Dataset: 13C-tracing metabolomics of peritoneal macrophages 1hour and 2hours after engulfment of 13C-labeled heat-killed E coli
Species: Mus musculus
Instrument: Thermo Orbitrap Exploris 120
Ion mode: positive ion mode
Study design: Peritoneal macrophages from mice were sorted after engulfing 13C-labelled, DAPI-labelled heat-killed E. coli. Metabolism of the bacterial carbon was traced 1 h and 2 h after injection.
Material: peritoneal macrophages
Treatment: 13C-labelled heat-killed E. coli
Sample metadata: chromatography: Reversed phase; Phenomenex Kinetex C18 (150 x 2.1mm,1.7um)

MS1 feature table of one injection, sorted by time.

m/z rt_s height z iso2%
177.972 247 4.5e4 - -
89.010 247 1.8e5 - -
94.546 247 1.2e5 - -
172.996 247 8.6e4 - -
135.970 247 6.9e4 - -
127.457 247 6.3e4 - -
104.071 247 4.1e4 - -
193.930 247 9.3e4 - -
126.987 247 4.1e4 - -
143.959 247 1.4e5 - -
120.037 247 7.5e4 - -
170.985 247 6.3e4 - -
173.985 247 4.8e4 - -
160.970 248 9.9e4 - -
78.500 248 6.8e4 - -
194.983 248 6.6e4 - -
163.940 248 5.8e4 - -
89.003 248 5.7e4 - -
101.012 248 1.4e5 - -
133.975 248 1.2e5 - -
103.051 248 5.1e4 - -
143.963 248 4.3e4 - -
128.019 248 4.0e4 - -
156.991 248 6.1e5 - -
69.495 248 8.0e4 - -
78.501 248 6.4e4 - -
69.994 248 6.0e4 - -
127.980 248 5.7e4 - -
176.952 248 4.2e4 - -
172.956 248 8.7e5 - -
111.522 248 7.4e5 - -
91.505 248 4.7e5 - -
182.990 248 9.0e4 - -
175.492 248 7.6e4 - -
181.988 248 6.1e4 - -
148.472 248 4.9e4 - -
193.999 248 4.7e4 - -
89.011 249 1.4e5 - -
117.025 249 6.9e4 - -
175.977 249 5.5e4 - -
202.011 249 4.8e4 - -
402.821 249 4.6e4 - -
170.981 249 3.9e4 - -
81.521 249 1.0e6 - -
97.969 249 9.7e4 - -
196.997 249 5.4e4 - -
170.469 249 6.8e4 - -
288.919 249 5.3e4 - -
201.999 249 4.9e4 - -
312.943 249 4.4e4 - -
159.958 249 4.3e4 - -
94.547 250 7.7e4 - -
199.000 250 4.9e4 - -
109.524 250 2.6e5 - -
96.961 250 7.6e4 - -
213.946 250 7.2e4 - -
250.972 250 4.8e4 - -
336.803 250 4.5e4 - -
143.959 250 1.6e5 - -
177.980 250 1.4e5 - -
264.873 250 5.9e4 - -
86.007 250 5.6e4 - -
318.792 250 5.2e4 - -
90.507 251 9.0e5 - -
120.026 251 6.0e4 - -
308.888 251 4.1e4 - -
94.546 251 1.0e5 - -
101.012 251 9.3e4 - -
211.941 251 4.6e4 - -
116.962 251 4.0e4 - -
87.505 251 5.1e4 - -
120.037 251 4.0e4 - -
173.958 251 3.9e4 - -
125.536 251 5.1e4 - -
83.039 252 5.0e4 - -
261.465 252 4.4e4 - -
68.993 252 1.0e6 - -
101.012 252 1.1e5 - -
161.970 252 8.4e4 - -
296.860 252 6.3e4 - -
69.495 252 5.5e4 - -
247.468 252 5.2e4 - -
78.500 252 4.9e4 - -
113.518 252 4.2e4 - -
326.937 252 4.0e4 - -
284.266 252 3.9e4 - -
139.018 252 7.4e4 - -
102.509 252 6.8e4 - -
202.011 252 4.6e4 - -
79.997 252 4.1e4 - -
184.986 252 9.4e5 - -
190.967 252 6.8e4 - -
151.937 252 4.7e4 - -
248.901 252 4.5e4 - -
168.999 252 4.5e4 - -
111.522 253 5.9e5 - -
234.957 253 1.2e5 - -
88.004 253 7.0e4 - -
154.995 253 6.0e4 - -
127.075 253 4.3e4 - -
131.035 253 4.2e4 - -
172.956 253 8.7e5 - -
112.520 253 1.9e5 - -
472.804 253 4.3e4 - -
99.515 253 7.0e4 - -
113.519 254 4.8e4 - -
89.003 254 4.5e4 - -
157.086 254 4.2e4 - -
154.986 254 4.1e4 - -
68.993 255 1.0e6 - -
172.956 255 7.0e5 - -
129.091 255 4.0e4 - -
143.959 255 1.0e5 - -
248.901 255 4.8e4 - -
90.507 255 8.4e5 - -
111.522 255 5.4e5 - -
133.975 255 9.2e4 - -
172.956 256 7.6e5 - -
184.986 256 7.4e5 - -
78.500 256 6.2e4 - -
148.977 256 4.3e5 - -
100.014 256 2.3e5 - -
110.018 256 1.7e5 - -
98.016 256 9.8e4 - -
158.957 256 4.0e4 - -
81.521 257 9.4e5 - -
99.015 257 5.6e4 - -
177.975 257 4.0e4 - -
211.941 257 4.6e4 - -
103.050 257 4.0e4 - -
98.016 258 1.1e5 - -
247.468 258 4.4e4 - -
113.519 258 4.2e4 - -
96.515 258 4.0e4 - -
77.999 259 1.0e6 - -
235.000 259 4.1e4 - -
172.956 259 5.8e5 - -
143.959 259 9.8e4 - -
110.523 259 5.4e4 - -
89.011 260 6.9e4 - -
127.972 260 4.4e4 - -
118.528 260 9.9e5 - -
94.045 260 4.2e5 - -
99.011 260 2.7e5 - -
101.012 260 6.7e4 - -
69.994 260 4.1e4 - -
90.507 261 7.3e5 - -
91.505 261 2.5e5 - -
119.029 261 9.8e4 - -
184.986 261 6.7e5 - -
102.553 261 4.3e4 - -
68.993 261 7.1e5 - -
120.526 261 5.3e4 - -
78.500 261 5.3e4 - -
120.037 261 4.4e4 - -
83.039 262 4.9e4 - -
88.509 262 1.0e6 - -
82.537 262 6.6e5 - -
172.956 262 5.5e5 - -
143.959 262 8.1e4 - -
141.962 262 5.0e4 - -
184.986 263 5.7e5 - -
109.023 263 8.0e5 - -
70.013 264 1.9e5 - -
90.507 264 6.8e5 - -
90.507 265 5.8e5 - -
115.964 265 3.5e5 - -
119.029 265 7.7e4 - -
154.992 265 4.7e4 - -
81.521 265 9.9e5 - -
101.012 265 7.2e4 - -
100.510 266 1.1e6 - -
156.991 266 2.5e5 - -
87.004 266 8.0e5 - -
141.114 266 2.8e5 - -
90.507 266 6.2e5 - -
91.028 266 1.3e5 - -
182.990 266 4.0e4 - -
143.959 267 7.9e4 - -
181.996 267 9.4e4 - -
90.507 267 6.0e5 - -
102.034 268 8.6e5 - -
119.029 268 7.5e4 - -
102.034 268 8.6e5 - -
90.507 268 5.9e5 - -
156.991 268 2.1e5 - -
68.993 269 4.1e5 - -
115.964 269 2.6e5 - -
101.011 269 6.3e4 - -
90.507 270 5.8e5 - -
115.964 270 2.5e5 - -
143.959 270 7.5e4 - -
118.528 271 6.6e5 - -
141.114 271 3.0e5 - -
119.029 271 5.4e4 - -
70.013 271 2.2e5 - -
100.510 271 9.6e5 - -
156.991 271 1.7e5 - -
161.970 271 6.8e4 - -
81.521 272 9.3e5 - -
99.014 272 1.0e6 - -
80.049 272 5.8e4 - -
87.004 273 7.6e5 - -
90.507 273 5.2e5 - -
101.011 273 5.7e4 - -
143.959 273 7.4e4 - -
119.029 273 6.3e4 - -
184.986 274 4.3e5 - -
70.013 274 2.4e5 - -
112.520 274 6.7e4 - -
143.959 274 6.4e4 - -
102.034 275 6.1e5 - -
202.078 275 9.0e5 - -
101.012 275 6.6e4 - -
90.507 276 4.9e5 - -
118.528 277 4.9e5 - -
101.012 277 6.3e4 - -
112.520 277 7.1e4 - -
119.029 277 4.1e4 - -
143.959 277 7.1e4 - -
119.029 279 5.3e4 - -
202.078 279 8.8e5 - -
82.022 279 5.0e4 - -
115.964 279 2.0e5 - -
70.013 280 2.3e5 - -
181.996 280 8.6e4 - -
97.515 281 8.5e5 - -
119.029 281 4.6e4 - -
118.528 281 5.2e5 - -
68.993 281 3.2e5 - -
184.986 281 4.3e5 - -
485.812 281 6.0e4 - -
467.801 281 5.9e4 - -
317.900 281 5.5e4 - -
299.889 281 4.9e4 - -
110.018 281 4.0e4 - -
161.970 282 7.4e4 - -
112.520 282 7.4e4 - -
101.012 282 6.0e4 - -
141.114 282 2.8e5 - -
143.959 282 6.5e4 - -
81.521 283 9.2e5 - -
118.528 283 4.4e5 - -
118.528 284 4.5e5 - -
181.996 284 9.1e4 - -
115.964 284 1.5e5 - -
141.114 285 2.9e5 - -
119.030 285 5.1e4 - -
90.507 285 4.5e5 - -
87.004 285 7.6e5 - -
184.985 285 3.7e5 - -
112.520 285 4.9e4 - -
131.974 286 5.4e5 - -
102.034 286 4.5e5 - -
101.012 286 7.2e4 - -
181.996 287 7.8e4 - -
101.012 287 4.4e4 - -
184.986 287 4.0e5 - -
68.993 288 2.5e5 - -
184.986 288 3.6e5 - -
143.959 288 8.0e4 - -
115.964 288 1.5e5 - -
119.029 288 4.6e4 - -
101.012 289 4.8e4 - -
112.018 290 5.1e5 - -
131.974 290 5.0e5 - -
184.986 290 3.8e5 - -
112.520 290 4.9e4 - -
141.114 291 3.1e5 - -
98.016 291 4.7e4 - -
172.956 292 2.6e5 - -
119.029 292 4.5e4 - -
68.993 292 2.6e5 - -
181.996 293 6.8e4 - -
184.986 294 3.8e5 - -
68.993 294 2.2e5 - -
81.521 294 8.8e5 - -
148.977 295 2.3e5 - -
87.004 295 7.1e5 - -
97.515 295 6.9e5 1 -
115.964 296 1.2e5 - -
119.029 296 4.8e4 - -
181.996 296 6.5e4 - -
118.528 297 3.7e5 - -
118.528 298 3.7e5 - -
90.507 300 3.9e5 - -
